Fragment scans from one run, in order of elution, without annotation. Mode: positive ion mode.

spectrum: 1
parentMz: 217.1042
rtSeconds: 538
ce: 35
MZ: [75.062, 80.947, 90.910, 90.976, 113.078, 144.069, 144.077, 158.100, 191.869, 217.104]
relInt: [101, 647, 97, 121, 150, 90, 85, 163, 92, 1000]

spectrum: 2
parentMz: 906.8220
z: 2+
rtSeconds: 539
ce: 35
MZ: [158.963, 226.950, 294.938, 362.925, 430.912, 498.899, 566.885, 634.872, 702.860, 770.847]
relInt: [229, 1000, 58, 412, 515, 306, 199, 107, 71, 50]

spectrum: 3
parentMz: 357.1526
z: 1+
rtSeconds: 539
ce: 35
MZ: [76.951, 88.919, 90.976, 189.080, 210.083, 293.158, 357.152]
relInt: [53, 52, 106, 44, 48, 70, 1000]

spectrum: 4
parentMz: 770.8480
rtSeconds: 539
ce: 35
MZ: [90.976, 158.963, 226.950, 294.937, 362.925, 362.952, 430.912, 498.899, 566.886, 634.876]
relInt: [227, 350, 1000, 62, 460, 11, 431, 54, 31, 12]

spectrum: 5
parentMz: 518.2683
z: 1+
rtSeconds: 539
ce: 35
MZ: [92.125, 160.943, 186.055, 209.018, 297.799, 440.341, 458.036, 466.523, 473.249, 518.268]
relInt: [44, 48, 35, 42, 37, 36, 35, 43, 41, 1000]

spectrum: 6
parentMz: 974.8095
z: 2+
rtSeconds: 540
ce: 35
MZ: [158.963, 226.951, 294.938, 362.925, 430.913, 498.900, 566.886, 634.874, 702.860, 770.846]
relInt: [209, 1000, 68, 381, 499, 210, 274, 153, 138, 67]

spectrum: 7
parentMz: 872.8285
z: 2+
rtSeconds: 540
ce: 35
MZ: [158.963, 173.457, 226.951, 362.926, 430.913, 498.901, 566.887, 634.874, 702.862, 770.849]
relInt: [232, 243, 1000, 372, 415, 146, 208, 148, 182, 176]

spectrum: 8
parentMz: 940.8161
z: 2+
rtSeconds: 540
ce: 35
MZ: [158.963, 226.951, 362.926, 430.913, 498.900, 566.887, 634.875, 702.862, 770.848, 838.836]
relInt: [271, 1000, 391, 503, 145, 184, 134, 217, 153, 156]

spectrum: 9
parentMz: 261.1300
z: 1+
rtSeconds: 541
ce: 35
MZ: [59.106, 60.763, 82.789, 100.268, 129.525, 173.460, 193.302, 218.457, 228.034, 261.130]
relInt: [79, 83, 83, 93, 84, 459, 81, 85, 93, 1000]

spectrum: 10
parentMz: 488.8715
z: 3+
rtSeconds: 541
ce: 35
MZ: [147.347, 147.356, 147.364, 147.374, 158.963, 173.456, 173.463, 216.922, 226.950, 342.135]
relInt: [279, 462, 345, 267, 309, 273, 303, 1000, 936, 263]

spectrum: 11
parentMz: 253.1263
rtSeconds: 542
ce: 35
MZ: [96.107, 98.983, 120.841, 184.888, 205.989, 253.126]
relInt: [213, 275, 213, 545, 220, 1000]

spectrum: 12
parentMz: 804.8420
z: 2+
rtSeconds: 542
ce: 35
MZ: [147.351, 147.359, 147.367, 158.964, 173.460, 226.950, 362.926, 430.913, 634.872, 1474.668]
relInt: [132, 222, 127, 303, 194, 1000, 372, 321, 136, 159]

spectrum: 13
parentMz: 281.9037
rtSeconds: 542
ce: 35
MZ: [57.760, 63.299, 71.626, 90.976, 103.474, 173.455, 173.465, 252.826, 270.448, 275.682]
relInt: [142, 138, 132, 1000, 135, 706, 932, 125, 148, 129]

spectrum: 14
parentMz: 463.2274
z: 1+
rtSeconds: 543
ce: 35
MZ: [200.951, 265.126, 406.499, 418.169, 457.713, 463.227]
relInt: [197, 209, 181, 258, 194, 1000]

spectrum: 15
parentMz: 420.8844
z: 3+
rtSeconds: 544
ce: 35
MZ: [117.987, 158.964, 173.456, 173.465, 216.922, 226.950, 263.917, 325.872, 331.904, 1014.538]
relInt: [453, 395, 542, 645, 1000, 868, 379, 507, 499, 316]

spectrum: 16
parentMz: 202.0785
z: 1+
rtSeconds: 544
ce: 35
MZ: [68.023, 76.900, 86.060, 94.917, 124.010, 173.214, 202.077]
relInt: [33, 38, 53, 33, 37, 35, 1000]

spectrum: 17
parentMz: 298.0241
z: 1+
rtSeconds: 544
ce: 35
MZ: [65.992, 112.030, 162.049, 184.090, 282.687]
relInt: [210, 221, 1000, 200, 232]

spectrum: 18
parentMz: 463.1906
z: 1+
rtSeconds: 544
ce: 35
MZ: [168.867, 242.952, 418.168, 463.190]
relInt: [42, 43, 73, 1000]

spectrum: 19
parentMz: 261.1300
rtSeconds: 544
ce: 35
MZ: [76.024, 134.942, 144.133, 205.237, 232.093, 261.130]
relInt: [390, 386, 378, 391, 447, 1000]

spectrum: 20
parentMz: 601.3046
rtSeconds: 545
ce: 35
MZ: [89.059, 133.085, 147.162, 175.128, 245.146, 445.216, 546.828, 594.504, 601.305]
relInt: [200, 276, 90, 95, 94, 126, 91, 100, 1000]

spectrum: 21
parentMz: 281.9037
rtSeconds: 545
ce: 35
MZ: [68.081, 90.976, 102.871, 117.977, 142.154, 209.016]
relInt: [328, 1000, 351, 329, 292, 289]

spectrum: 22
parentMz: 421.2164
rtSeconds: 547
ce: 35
MZ: [80.947, 85.963, 216.922, 226.950, 276.279, 299.790, 312.351, 325.870, 364.062, 421.217]
relInt: [100, 73, 96, 76, 73, 71, 74, 75, 80, 1000]

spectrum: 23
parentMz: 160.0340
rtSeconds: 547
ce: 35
MZ: [54.058, 92.052, 97.900, 101.071, 124.066, 160.034]
relInt: [206, 245, 199, 213, 186, 1000]

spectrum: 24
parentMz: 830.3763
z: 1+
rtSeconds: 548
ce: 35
MZ: [237.024, 361.148, 382.690, 418.169, 454.028, 489.205, 560.239, 597.848, 617.262, 830.372]
relInt: [28, 32, 29, 62, 30, 53, 57, 28, 39, 1000]

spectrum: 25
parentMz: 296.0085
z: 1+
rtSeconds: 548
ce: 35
MZ: [58.000, 99.871, 160.034, 274.332, 279.060]
relInt: [55, 62, 1000, 61, 62]

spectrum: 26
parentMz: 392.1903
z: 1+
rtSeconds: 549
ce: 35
MZ: [66.048, 132.901, 180.906, 279.141, 301.266, 333.152, 392.190]
relInt: [20, 21, 22, 29, 23, 51, 1000]

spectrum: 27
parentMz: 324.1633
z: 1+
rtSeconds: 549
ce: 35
MZ: [82.960, 99.898, 120.936, 141.159, 152.864, 194.090, 215.171, 275.996, 308.962, 324.163]
relInt: [75, 75, 75, 95, 97, 97, 93, 85, 84, 1000]

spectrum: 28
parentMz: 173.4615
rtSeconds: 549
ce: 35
MZ: [58.519, 69.162, 70.513, 75.186, 87.301, 91.228, 100.213, 106.084, 138.803, 173.458]
relInt: [251, 225, 242, 242, 244, 243, 259, 251, 283, 1000]

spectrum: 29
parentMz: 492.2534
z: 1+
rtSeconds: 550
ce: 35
MZ: [160.034, 447.233, 474.236, 492.253]
relInt: [38, 48, 23, 1000]

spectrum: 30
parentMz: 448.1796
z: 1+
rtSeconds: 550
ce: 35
MZ: [131.991, 141.957, 250.115, 286.810, 299.070, 307.136, 317.121, 367.720, 420.185, 448.179]
relInt: [10, 12, 85, 12, 11, 27, 12, 12, 21, 1000]

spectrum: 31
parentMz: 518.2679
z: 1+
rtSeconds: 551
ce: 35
MZ: [109.100, 160.034, 270.187, 288.144, 319.173, 390.655, 392.657, 505.700, 518.268]
relInt: [42, 48, 39, 54, 45, 43, 36, 43, 1000]

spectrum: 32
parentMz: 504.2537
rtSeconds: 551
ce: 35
MZ: [91.041, 195.896, 435.849, 439.074, 445.217, 504.252]
relInt: [57, 71, 71, 62, 114, 1000]

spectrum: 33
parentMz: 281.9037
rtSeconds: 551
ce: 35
MZ: [60.005, 63.096, 86.991, 90.976, 119.076, 231.950, 236.971]
relInt: [349, 349, 340, 1000, 340, 326, 369]

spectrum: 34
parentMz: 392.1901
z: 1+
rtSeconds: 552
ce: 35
MZ: [89.103, 153.098, 164.150, 222.120, 257.987, 264.137, 279.170, 333.152, 339.995, 392.190]
relInt: [20, 23, 20, 28, 24, 21, 24, 60, 24, 1000]

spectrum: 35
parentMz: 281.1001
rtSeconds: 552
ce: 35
MZ: [75.016, 149.174, 193.866]
relInt: [880, 1000, 896]

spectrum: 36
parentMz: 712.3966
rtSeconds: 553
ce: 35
MZ: [89.060, 99.046, 114.961, 119.052, 169.134, 359.377, 363.737, 364.667, 515.869, 712.402]
relInt: [251, 183, 182, 177, 215, 188, 208, 201, 177, 1000]

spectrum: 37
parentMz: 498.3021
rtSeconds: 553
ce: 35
MZ: [72.080, 90.976, 127.008, 127.997, 129.102, 206.183, 228.134, 273.191, 384.224, 454.937]
relInt: [1000, 400, 335, 388, 517, 311, 699, 472, 510, 331]

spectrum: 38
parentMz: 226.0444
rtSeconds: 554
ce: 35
MZ: [57.893, 60.914, 112.876, 117.979, 221.013, 226.044]
relInt: [153, 158, 141, 228, 160, 1000]

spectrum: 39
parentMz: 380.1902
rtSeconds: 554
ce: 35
MZ: [141.096, 198.966, 206.109, 310.134, 380.190]
relInt: [224, 277, 269, 241, 1000]

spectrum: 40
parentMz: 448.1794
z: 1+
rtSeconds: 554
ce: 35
MZ: [132.996, 150.198, 214.968, 250.116, 265.022, 270.229, 388.796, 422.519, 448.179]
relInt: [59, 55, 62, 103, 57, 59, 60, 62, 1000]

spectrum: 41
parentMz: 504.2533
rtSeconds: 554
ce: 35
MZ: [71.716, 71.782, 89.059, 90.167, 91.700, 138.401, 141.249, 173.457, 400.263, 504.253]
relInt: [94, 112, 139, 108, 112, 110, 101, 280, 119, 1000]

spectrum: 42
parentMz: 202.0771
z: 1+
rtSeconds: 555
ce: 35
MZ: [92.875, 108.142, 128.147, 136.961, 202.077]
relInt: [46, 43, 37, 39, 1000]

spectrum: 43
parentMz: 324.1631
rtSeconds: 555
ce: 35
MZ: [105.694, 147.344, 147.353, 147.361, 147.371, 147.379, 158.697, 168.971, 173.464, 324.163]
relInt: [89, 127, 146, 214, 117, 101, 111, 87, 140, 1000]

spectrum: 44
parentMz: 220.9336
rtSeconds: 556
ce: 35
MZ: [64.031, 65.896, 90.976, 129.004, 166.009, 186.148]
relInt: [238, 233, 1000, 221, 297, 244]

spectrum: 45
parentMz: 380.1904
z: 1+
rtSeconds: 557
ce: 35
MZ: [86.002, 115.140, 123.863, 140.923, 227.032, 336.163, 356.059, 380.190]
relInt: [285, 298, 318, 266, 316, 307, 276, 1000]

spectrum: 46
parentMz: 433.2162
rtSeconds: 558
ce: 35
MZ: [105.029, 168.852, 287.685, 288.187, 336.155, 369.203, 433.216]
relInt: [50, 49, 55, 55, 71, 51, 1000]

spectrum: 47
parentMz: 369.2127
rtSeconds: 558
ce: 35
MZ: [70.065, 132.885, 147.076, 164.920, 169.132, 173.091, 206.866, 243.828, 270.142, 356.090]
relInt: [1000, 320, 323, 783, 639, 770, 370, 345, 394, 392]

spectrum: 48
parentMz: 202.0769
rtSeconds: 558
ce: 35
MZ: [55.036, 57.903, 65.955, 93.050, 150.132, 202.077]
relInt: [29, 28, 30, 31, 31, 1000]

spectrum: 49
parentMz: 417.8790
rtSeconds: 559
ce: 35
MZ: [90.976, 166.194, 180.127, 197.958, 235.133, 237.936, 291.327, 292.750, 320.117]
relInt: [1000, 257, 219, 193, 245, 203, 198, 210, 229]

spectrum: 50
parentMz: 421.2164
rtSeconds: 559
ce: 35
MZ: [68.900, 70.062, 86.011, 90.976, 280.242, 287.777, 334.386, 421.216]
relInt: [105, 128, 114, 248, 120, 136, 135, 1000]

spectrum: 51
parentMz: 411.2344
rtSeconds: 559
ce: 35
MZ: [70.065, 98.059, 115.947, 147.839, 153.967, 196.998, 239.101, 254.939, 291.119, 296.124]
relInt: [1000, 744, 380, 410, 397, 378, 470, 395, 392, 561]

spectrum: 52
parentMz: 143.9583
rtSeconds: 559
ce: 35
MZ: [68.964, 72.080, 119.967, 120.003]
relInt: [1000, 887, 879, 983]

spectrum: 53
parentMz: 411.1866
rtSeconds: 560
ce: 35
MZ: [70.065, 71.977, 80.030, 98.060, 126.055, 187.992, 239.102, 296.123, 344.796, 379.334]
relInt: [1000, 398, 489, 625, 760, 429, 643, 778, 410, 414]

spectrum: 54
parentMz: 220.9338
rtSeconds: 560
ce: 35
MZ: [90.976, 92.087, 131.164, 137.937, 179.900, 204.012]
relInt: [1000, 243, 256, 221, 239, 222]

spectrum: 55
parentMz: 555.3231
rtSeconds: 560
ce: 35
MZ: [241.121, 282.143, 318.311, 460.015, 479.326, 555.323]
relInt: [223, 275, 229, 247, 252, 1000]

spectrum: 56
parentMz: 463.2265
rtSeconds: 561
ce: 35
MZ: [147.336, 147.345, 147.354, 147.363, 147.371, 173.458, 173.465, 217.409, 364.159, 463.227]
relInt: [141, 178, 214, 237, 136, 212, 157, 113, 184, 1000]

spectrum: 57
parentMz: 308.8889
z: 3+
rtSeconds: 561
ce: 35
MZ: [147.328, 147.357, 147.365, 147.374, 147.384, 173.459, 243.465, 244.579, 257.875, 418.734]
relInt: [697, 901, 820, 781, 727, 1000, 700, 751, 697, 761]

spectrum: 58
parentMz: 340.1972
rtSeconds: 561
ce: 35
MZ: [70.065, 90.976, 169.096, 276.131, 340.199]
relInt: [1000, 871, 641, 609, 622]

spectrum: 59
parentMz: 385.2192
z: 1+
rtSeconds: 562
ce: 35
MZ: [70.065, 76.877, 85.999, 87.905, 109.947, 141.102, 226.118, 234.090]
relInt: [1000, 490, 529, 463, 446, 489, 611, 448]

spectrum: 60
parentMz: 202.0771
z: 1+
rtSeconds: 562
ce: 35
MZ: [119.869, 183.046, 188.879, 202.077]
relInt: [25, 28, 33, 1000]

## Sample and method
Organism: Homo sapiens
Mass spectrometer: Obitrap ID-X Tribrid
Time: 2-10 days (fresh, pre-placement)
Clinical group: deceased body donor
Material: tibial bone
Decomposition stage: Fresh
Method: HILIC, positive ESI, metabolomics
Study: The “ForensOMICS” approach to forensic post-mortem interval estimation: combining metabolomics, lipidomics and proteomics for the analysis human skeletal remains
